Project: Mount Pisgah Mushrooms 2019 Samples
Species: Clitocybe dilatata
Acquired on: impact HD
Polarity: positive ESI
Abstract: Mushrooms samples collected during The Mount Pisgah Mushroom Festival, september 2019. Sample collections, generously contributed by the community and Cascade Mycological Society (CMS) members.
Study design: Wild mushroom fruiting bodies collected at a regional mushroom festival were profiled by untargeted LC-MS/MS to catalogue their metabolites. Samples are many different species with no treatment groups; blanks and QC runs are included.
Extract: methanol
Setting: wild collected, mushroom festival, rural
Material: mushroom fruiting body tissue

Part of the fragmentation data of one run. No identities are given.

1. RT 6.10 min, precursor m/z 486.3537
strong (>30%): 315.2193 251.1516
medium (5-30%): 420.3232 125.1062 316.2237 245.1378 191.0889 163.0883 252.1604 181.0613 109.0739 297.2042 421.3255 95.0551 246.1450 403.3186 184.0564
weak (<5%): 486.3504

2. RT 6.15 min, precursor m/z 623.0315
strong (>30%): 623.0325 540.0037
medium (5-30%): 477.9852 558.0128 455.9836 475.9918 415.9662 393.9627 331.9449 413.9673 351.9476 289.9312
weak (<5%): 541.0070 457.9746 329.9474 349.9570

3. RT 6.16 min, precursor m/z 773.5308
strong (>30%): 773.5331 671.4883
medium (5-30%): 672.4901 184.0536 673.4969
weak (<5%): 670.4808 375.2416 629.4807 771.5052 630.4761 319.2121 771.4260 448.2713 421.2633 463.2660 669.4673 770.4905 477.2911

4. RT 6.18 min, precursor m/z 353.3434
strong (>30%): 308.2828
medium (5-30%): 128.0821 309.2858 142.0981 114.0646 72.0126 156.1151 95.0563 109.0734 81.0394 198.1677 210.1656
weak (<5%): 170.1330 212.1852 226.1985 123.0914 319.2137 135.0564

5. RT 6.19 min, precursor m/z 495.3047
strong (>30%): 495.3040 355.2151
medium (5-30%): 356.2172 406.3011
weak (<5%): 337.2613 493.3250 116.0565 407.3062 184.0543 262.1447 434.3140 95.0556 255.1455 249.1537

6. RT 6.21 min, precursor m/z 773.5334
strong (>30%): 773.5322 671.4861
medium (5-30%): 672.4887 673.4955 184.0527
weak (<5%): 319.2136 771.5190 421.2576 375.2411 629.4814 669.4676 670.4869 770.4969

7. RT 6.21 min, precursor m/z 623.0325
strong (>30%): 623.0314 540.0045
medium (5-30%): 477.9860 558.0117 393.9627 475.9883 455.9843 413.9699 331.9450 541.0067 415.9666 351.9504 289.9308

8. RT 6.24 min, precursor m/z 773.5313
strong (>30%): 773.5319 671.4872
medium (5-30%): 672.4914 184.0536 771.5159 673.4947
weak (<5%): 669.4689 629.4741 375.2419 421.2608 670.4792

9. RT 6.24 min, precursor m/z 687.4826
strong (>30%): 685.4658 687.4808
medium (5-30%): 335.2094 391.2374 575.5007
weak (<5%): 317.1987

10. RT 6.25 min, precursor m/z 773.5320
strong (>30%): 773.5321 671.4865 672.4897
medium (5-30%): 771.5175 669.4686 673.4937 670.4720 184.0535
weak (<5%): 319.2116

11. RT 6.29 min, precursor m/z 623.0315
strong (>30%): 623.0309 540.0028
medium (5-30%): 477.9833 558.0143 475.9875 393.9661 455.9813 413.9711 415.9686 541.0056 331.9447
weak (<5%): 289.9305 478.9778 351.9503 620.4144 621.4241

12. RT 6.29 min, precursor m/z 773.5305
strong (>30%): 771.5155 669.4694 773.5302
medium (5-30%): 670.4781 671.4860 184.0537 672.4883
weak (<5%): 421.2578 317.1972 629.4812

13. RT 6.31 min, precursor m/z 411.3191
strong (>30%): 173.0752 191.0871
medium (5-30%): 175.0908 174.0785 393.3089 192.0903 215.1253 411.3171 145.0774 213.1097
weak (<5%): 187.0921 394.3131 147.0576 241.1431 158.0496 176.0940 214.1156 199.0935

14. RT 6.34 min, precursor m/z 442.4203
strong (>30%): 282.2660 300.2765 186.1653
medium (5-30%): 442.4185 283.2694 270.2658 264.2532 301.2797 120.0563 184.1495 254.2677 95.0574 424.4078 252.2515 142.1358 271.2694
weak (<5%): 425.4081 265.2567

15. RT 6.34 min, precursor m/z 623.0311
strong (>30%): 623.0314 540.0030
medium (5-30%): 477.9843 558.0140 455.9842 475.9927 415.9635 393.9617 541.0074 413.9679 373.9556 331.9424
weak (<5%): 457.9760 559.0139 289.9322

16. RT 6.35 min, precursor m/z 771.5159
strong (>30%): 771.5161 669.4721 670.4937 671.5051
medium (5-30%): 184.0537 334.2274 290.2349 768.5487 352.2372 597.4819 768.4828 672.5096 769.4858 598.4897 335.2263 337.2676 769.5600
weak (<5%): 317.1941

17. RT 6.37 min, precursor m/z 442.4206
strong (>30%): 282.2657 300.2766 186.1652 442.4220
medium (5-30%): 283.2679 270.2678 252.2548 301.2828 264.2532 254.2714 265.2549 97.0738 123.0913 424.4067 95.0581 181.0649 109.0726
weak (<5%): 253.2584

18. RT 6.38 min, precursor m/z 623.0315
strong (>30%): 623.0325 540.0021
medium (5-30%): 477.9868 558.0148 455.9837 475.9882 541.0080 393.9641 413.9711 331.9441 415.9643 351.9501 289.9309
weak (<5%): 457.9790 287.9370

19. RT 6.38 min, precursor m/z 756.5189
strong (>30%): 597.4861 598.4883
medium (5-30%): 599.4982 184.0538 317.2359 337.2638 575.5034 261.2073 263.2231
weak (<5%): 600.5047 121.0747 243.1948

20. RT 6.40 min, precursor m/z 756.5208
strong (>30%): 597.4871 598.4899
medium (5-30%): 599.4977 184.0533 317.2362 600.5064 575.5006 337.2633 261.2074
weak (<5%): 318.2419 263.2227 149.1105 135.0916 304.2509

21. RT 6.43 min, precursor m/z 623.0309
strong (>30%): 623.0319 540.0046 477.9868
medium (5-30%): 558.0182 393.9625 455.9827 475.9884 415.9661 541.0041 331.9424 351.9507 413.9704 457.9734
weak (<5%): 269.9227 559.0139

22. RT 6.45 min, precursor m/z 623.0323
strong (>30%): 623.0310 540.0037
medium (5-30%): 477.9861 558.0143 475.9880 393.9638 455.9837 331.9441 413.9691 415.9659 541.0054 457.9758 351.9506 289.9295
weak (<5%): 329.9472 290.9150 291.9265 478.9894

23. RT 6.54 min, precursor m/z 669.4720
strong (>30%): 669.4722
medium (5-30%): 317.1988
weak (<5%): 373.2263 575.5038 666.4989 375.2419 318.2014 374.2310 319.2156 667.4739 622.0377 576.5101 353.2172

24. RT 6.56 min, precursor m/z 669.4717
strong (>30%): 669.4709
medium (5-30%): 666.4965 317.1974
weak (<5%): 622.0282 373.2271 575.5004 375.2424 318.2020 319.2086 667.4911 569.4574 337.2635 335.2137 184.0506 667.3638 109.0731 573.4808 195.0804

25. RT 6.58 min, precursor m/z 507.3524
strong (>30%): 110.9897
medium (5-30%): 419.3204 420.3297 365.0961 80.9873 505.3311 505.4217 451.3163
weak (<5%): 189.1446 111.9927 507.3561 187.1242 129.0032 331.1802 121.0762 183.0500 206.0957 431.3316

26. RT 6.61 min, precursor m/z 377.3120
strong (>30%): 157.0788 377.3115 159.0945
medium (5-30%): 149.1092 158.0823 171.0959 142.0537 107.0591 160.0983
weak (<5%): 135.0923 197.1150 121.0750 93.0406 251.1640 95.0565 163.1267 253.1794

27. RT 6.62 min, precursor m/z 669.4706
strong (>30%): 669.4692 667.4564
medium (5-30%): 317.1992 373.2287 318.1994 575.5013
weak (<5%): 341.2001 319.2126 374.2310 576.5085

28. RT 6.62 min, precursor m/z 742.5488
strong (>30%): 461.1960 599.5038 184.0526 290.2332 603.5332 337.2642 600.5098
medium (5-30%): 601.5179 278.2328 604.5352 308.2464 740.5320 105.0425 443.2316 562.4769 124.9100 573.4849 645.4807

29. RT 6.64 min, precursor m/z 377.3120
strong (>30%): 157.0787 377.3116 159.0942
medium (5-30%): 158.0817 149.1096 160.0980 171.0962 142.0537 107.0573 197.1130
weak (<5%): 93.0409 95.0560 135.0919 253.1820 183.0965 121.0758 173.1121 211.1302

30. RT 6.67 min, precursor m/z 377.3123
strong (>30%): 157.0786 377.3120 159.0944
medium (5-30%): 149.1089 158.0835 171.0956 160.0981 253.1796 107.0581
weak (<5%): 197.1136 142.0525 252.1683 155.0612 121.0730 144.0678 93.0403 143.0613

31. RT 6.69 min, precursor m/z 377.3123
strong (>30%): 157.0788 377.3120 159.0947
medium (5-30%): 158.0827 149.1100 107.0585 171.0957 160.0983 142.0534
weak (<5%): 95.0561 251.1650 93.0404 197.1115 183.0962 109.0741 155.0625 121.0746

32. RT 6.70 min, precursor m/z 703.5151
strong (>30%): 703.5145
medium (5-30%): 276.2539 423.2647
weak (<5%): 367.2372 701.4966 700.4864 337.2647 368.2393 502.4619 603.4575 561.4808 503.4613 603.5347 248.2196 424.2668 701.3911 575.5016 603.4102

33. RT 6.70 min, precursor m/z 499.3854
strong (>30%): 377.3105 378.3163 157.0793 159.0961
medium (5-30%): 149.1074 253.1808 171.0942 197.1149 160.0988 379.3205 251.1598 109.0734 199.1274 158.0855 107.0583 105.0427 395.3190 184.9630

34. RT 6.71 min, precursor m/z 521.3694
strong (>30%): 184.0533
medium (5-30%): 104.0795 337.2639 521.3635 519.2877 125.0048 86.0643 237.0924 518.4220 124.9726 479.3579 185.0564
weak (<5%): 519.4458 119.0606 360.2708 519.3835 127.0233 365.0987

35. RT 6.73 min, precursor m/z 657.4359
strong (>30%): 657.4341
medium (5-30%): 321.1576
weak (<5%): 654.4683 655.3340 655.4263 655.6014 442.3117 184.0517 639.4570 655.4828 195.0812 561.4855 375.3115 523.3036 319.1771 229.1348 119.0591 323.1412

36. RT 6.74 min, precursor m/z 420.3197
strong (>30%): 251.1514
medium (5-30%): 420.3198 252.1553 250.1434 278.1786 402.3102 236.1288 403.3161 388.2913
weak (<5%): 237.1360 263.1530 249.1474 404.3200

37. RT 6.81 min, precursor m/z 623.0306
strong (>30%): 623.0321 540.0036
medium (5-30%): 477.9838 558.0125 455.9832 393.9624 475.9875 415.9632 331.9477 351.9507 413.9693 541.0079 289.9310
weak (<5%): 204.9560 373.9573 478.9849 457.9774

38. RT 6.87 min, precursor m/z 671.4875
strong (>30%): 671.4859
medium (5-30%): 669.4728 335.2085
weak (<5%): 575.5096 391.2350 336.2141 109.0751 337.2607 373.2252 576.5010 319.2115 351.2524 557.3771 375.2422 545.3720 317.1931 531.3660 93.0419

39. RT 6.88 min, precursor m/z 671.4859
strong (>30%): 671.4867
medium (5-30%): 335.2101 669.4695
weak (<5%): 391.2379 336.2121 575.4993 392.2408 531.3630 576.5104 337.2655 338.2659 313.2604 375.2380 571.4658 373.2270 573.4857 337.2192 263.2168

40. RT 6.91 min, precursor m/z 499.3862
strong (>30%): 377.3124
medium (5-30%): 378.3164 157.0791 159.0947 253.1803 363.2972 171.0958 396.3307 379.3210
weak (<5%): 337.2787 149.1090 160.0971 499.3851 158.0835 197.1133 364.2966 211.1316

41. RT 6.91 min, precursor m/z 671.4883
strong (>30%): 671.4877
medium (5-30%): 335.2095
weak (<5%): 391.2373 336.2133 575.5023 669.4703 337.2661 576.5087 531.3643 532.3716 668.4739 338.2663 571.4700 263.2258 95.0580 121.0741 277.2004

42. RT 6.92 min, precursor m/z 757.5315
strong (>30%): 757.5376 655.4923 184.0536
medium (5-30%): 656.4938 599.5028 600.5041 575.5018 657.4952
weak (<5%): 421.2625 601.5128 319.2150 597.4869 337.2612 263.2217 461.2001 755.5151 379.2753 375.2420

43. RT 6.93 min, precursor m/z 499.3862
strong (>30%): 377.3120 157.0791 159.0948
medium (5-30%): 378.3148 253.1797 363.2957 171.0955 337.2796 396.3307 379.3194 149.1086
weak (<5%): 160.0979 158.0839 251.1649 197.1141 364.2973 199.1293 499.3850

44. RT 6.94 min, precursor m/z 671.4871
strong (>30%): 671.4866
medium (5-30%): 335.2083
weak (<5%): 391.2390 575.5048 336.2121 669.4722 557.3789 393.2532 531.3685 668.4617 337.2633 392.2478 576.5008 571.4059 337.2272 95.0566 319.2191 338.2650

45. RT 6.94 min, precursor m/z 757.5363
strong (>30%): 757.5367 655.4918 184.0535 656.4949
medium (5-30%): 599.5023 600.5060 597.4865 575.5015 263.2220 657.4996 337.2668 598.4877 461.2001
weak (<5%): 601.5150 375.2421 576.5040 261.2106 154.9888

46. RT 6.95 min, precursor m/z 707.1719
strong (>30%): 707.1746 705.5297
medium (5-30%): 613.4819 531.4011 704.5211 337.2633 467.3690 703.5143 277.2039 491.3676 507.4016 367.2422 551.3271 276.2547 351.2388 607.3940 263.2219 593.4656

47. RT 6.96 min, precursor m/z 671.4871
strong (>30%): 671.4872
medium (5-30%): 335.2099
weak (<5%): 391.2372 575.5025 669.4721 531.3659 337.2635 336.2115 393.2549 571.3922 411.2622 557.3827 668.4529 392.2388 319.2158 263.2212 95.0557 572.3989

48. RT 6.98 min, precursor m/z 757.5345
strong (>30%): 757.5367 655.4912 656.4944 184.0532
medium (5-30%): 597.4881 599.5028 657.5006 598.4875 461.2016 337.2617 600.5084
weak (<5%): 575.4996 261.2074 319.2139 477.1988 163.1260 142.9255 338.2659

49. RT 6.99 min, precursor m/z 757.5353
strong (>30%): 757.5358 655.4913 656.4949
medium (5-30%): 184.0530 599.5013 597.4862 657.4993 600.5046
weak (<5%): 261.2065 337.2622 598.4901 477.1920 461.2000 575.5036 319.2143 421.2618 263.2221

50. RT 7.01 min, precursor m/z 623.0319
strong (>30%): 623.0318 540.0028 477.9859 558.0120
medium (5-30%): 475.9919 393.9633 455.9821 413.9728 331.9457 541.0074 415.9642 351.9504 289.9238 290.9139 457.9813
weak (<5%): 333.9372

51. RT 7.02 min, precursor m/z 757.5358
strong (>30%): 757.5355 655.4909 656.4940 184.0532
medium (5-30%): 599.5007 597.4879 657.4973 337.2641
weak (<5%): 600.5067 598.4914 477.1972 575.5031 375.2420 319.2112 421.2588

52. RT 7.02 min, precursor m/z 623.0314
strong (>30%): 623.0314 540.0035 477.9843
medium (5-30%): 558.0165 475.9894 393.9641 455.9821 541.0063 415.9677 413.9724 331.9442
weak (<5%): 289.9290 621.4144 269.9202 353.9496 478.9758 329.9486 351.9564

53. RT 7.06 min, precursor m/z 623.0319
strong (>30%): 623.0317 540.0046
medium (5-30%): 477.9858 558.0162 455.9845 415.9669 393.9616 475.9905 413.9687 541.0027 331.9456 395.9642 351.9497
weak (<5%): 457.9815

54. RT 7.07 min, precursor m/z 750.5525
strong (>30%): 750.5523
weak (<5%): 496.3232

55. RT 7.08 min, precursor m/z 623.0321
strong (>30%): 623.0328 540.0038 558.0182 477.9861
medium (5-30%): 393.9619 455.9813 475.9920 415.9656 331.9430 457.9797 541.0049 351.9487 289.9296 413.9687 352.9365
weak (<5%): 395.9612 269.9248 478.9777

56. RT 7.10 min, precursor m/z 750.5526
strong (>30%): 750.5516
weak (<5%): 496.3242

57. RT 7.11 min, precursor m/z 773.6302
strong (>30%): 276.2546 530.4926 548.5005 184.0528
medium (5-30%): 710.5585 368.3066 272.2441 277.2566 531.4933 259.2271 711.5563 549.5059 294.2655 532.5054 310.2609 260.2312 273.2469
weak (<5%): 533.5131

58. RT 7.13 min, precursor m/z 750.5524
strong (>30%): 750.5519
weak (<5%): 496.3214

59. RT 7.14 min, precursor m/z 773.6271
strong (>30%): 184.0533 276.2567
medium (5-30%): 530.4949 710.5616 548.5044 259.2310 531.4927 272.2432 277.2575 532.5092 756.5621 711.5574 549.5126 368.2995 613.4831 614.4856 338.2956 185.0594

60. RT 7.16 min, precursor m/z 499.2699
strong (>30%): 499.2721
medium (5-30%): 195.0776 497.2631 225.0578 237.0899 239.1097 465.3861
weak (<5%): 223.0742 167.0479 256.2574

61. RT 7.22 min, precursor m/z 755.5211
strong (>30%): 755.5217 184.0537
medium (5-30%): 501.3531 601.4202 599.5024 653.4736 654.4785 602.4254 752.5587 265.1385 502.3556 753.5593 122.0701
weak (<5%): 600.5154 177.0415 419.2458 657.5003 612.3856

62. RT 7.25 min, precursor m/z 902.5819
strong (>30%): 599.5029 600.5062
medium (5-30%): 601.5082 304.0670 220.0197 184.0536
weak (<5%): 818.5390 188.0727 263.2214 268.0424 902.5828 819.5386

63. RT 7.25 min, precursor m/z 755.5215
strong (>30%): 184.0530 599.5032
medium (5-30%): 105.0427 122.0706 124.0137 657.5100 755.5216 600.5132 337.2639 263.2230 658.5137 752.5559 109.0738 575.5026 338.2647 653.4768
weak (<5%): 265.1362 123.0269

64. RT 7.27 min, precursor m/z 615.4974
strong (>30%): 615.4981
medium (5-30%): 613.5278 613.3530 133.0775 163.1246 175.1300 136.0914 597.4845 81.0391 213.1406 245.2098 613.4562 184.8683 211.0763 229.1721 290.2466 121.0737 235.1110

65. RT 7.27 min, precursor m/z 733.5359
strong (>30%): 631.4930 733.5360 632.4951
medium (5-30%): 635.4654 636.4682 633.4980 575.5041 619.4667 576.5006 637.4852
weak (<5%): 597.4863 421.2622 319.2168 717.4510 375.2455

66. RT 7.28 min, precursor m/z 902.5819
strong (>30%): 599.5030 600.5046
medium (5-30%): 184.0524 601.5115 220.0202 304.0678 263.2214 818.5326
weak (<5%): 902.5888 188.0718 137.1064 635.4722

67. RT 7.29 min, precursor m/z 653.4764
strong (>30%): 653.4758
medium (5-30%): 317.1975
weak (<5%): 373.2270 337.2654 318.2025 374.2343 319.2137 261.2125 338.2706 335.2512 650.4991 615.4933 99.0515 123.0916 651.3718 310.3013

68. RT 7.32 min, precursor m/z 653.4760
strong (>30%): 653.4763
medium (5-30%): 317.1971 373.2260
weak (<5%): 337.2639 318.2007 374.2297 650.5060 282.2667 277.2012 375.2393

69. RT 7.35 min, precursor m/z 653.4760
strong (>30%): 653.4760
medium (5-30%): 317.1969 373.2278
weak (<5%): 318.2034 282.2665 374.2297 338.2667 310.3057 299.2930 337.2623 565.5707 300.2777 327.3271 195.0823 651.4826 197.0598 281.2816 651.4091

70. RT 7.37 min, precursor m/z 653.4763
strong (>30%): 653.4759
medium (5-30%): 317.1990
weak (<5%): 318.2011 373.2269 337.2608 86.0661 282.2676 319.2077 565.5591 651.3375 299.2990 267.1096 310.2992 638.6073

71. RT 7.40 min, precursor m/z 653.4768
strong (>30%): 653.4760
medium (5-30%): 317.1981 373.2261 318.2005
weak (<5%): 309.3096 310.2989 86.0671 337.2652 299.2919 374.2292 282.2660 173.9966 341.2018 338.2656 123.0144 365.0933 650.4913 651.3094

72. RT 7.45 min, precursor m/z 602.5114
strong (>30%): 602.5123
weak (<5%): 319.2148 600.4818 411.3553 600.5140 599.4658 365.0934 184.8719 599.3254 223.0813 599.5397 437.1923 176.0533 361.2575 280.2456

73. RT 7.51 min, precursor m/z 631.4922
strong (>30%): 631.4930
medium (5-30%): 629.4753 629.5316 319.2111 375.2439
weak (<5%): 320.2147 564.4899 365.0950 313.2613 195.0819 628.4592 137.0345 209.0585 325.1461 571.5001 628.2940 351.1736

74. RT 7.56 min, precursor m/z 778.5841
strong (>30%): 778.5847
weak (<5%): 184.0535 496.3246 348.2813 655.4924
